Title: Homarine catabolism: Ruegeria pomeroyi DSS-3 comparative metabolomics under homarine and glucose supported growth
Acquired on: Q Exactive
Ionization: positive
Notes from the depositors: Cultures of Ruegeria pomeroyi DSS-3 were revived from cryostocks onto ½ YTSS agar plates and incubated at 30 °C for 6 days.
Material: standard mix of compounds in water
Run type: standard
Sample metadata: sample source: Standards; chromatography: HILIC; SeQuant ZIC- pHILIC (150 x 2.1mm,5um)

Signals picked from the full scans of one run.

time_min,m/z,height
7.96,139.087,1.5e5
7.96,126.103,1.4e5
7.96,234.134,9.8e4
7.96,107.061,8.5e4
7.96,174.077,8.1e4
7.96,195.123,7.8e4
7.96,162.077,6.0e4
7.96,217.108,5.5e4
7.97,196.097,1.9e5
7.97,352.160,5.9e4
7.97,474.894,2.3e4
7.97,188.032,2.1e4
7.99,131.070,1.8e5
7.99,314.093,1.5e5
7.99,189.076,1.5e5
7.99,336.165,1.4e5
7.99,211.058,1.4e5
7.99,191.111,1.1e5
7.99,278.903,2.2e4
7.99,274.077,2.1e4
7.99,339.184,2.0e4
8.00,252.144,8.5e4
8.00,105.055,6.2e4
8.00,438.197,3.6e4
8.02,103.039,2.8e4
8.02,245.096,2.4e4
8.02,113.046,2.4e4
8.03,338.181,1.1e5
8.03,280.175,8.6e4
8.03,153.052,4.3e4
8.03,420.332,1.9e4
8.05,126.091,2.2e4
8.05,89.035,2.0e4
8.06,250.988,4.0e4
8.06,163.075,3.3e4
8.06,133.063,2.4e4
8.08,306.118,1.8e5
8.08,121.076,1.8e5
8.08,408.186,4.1e4
8.08,352.196,4.0e4
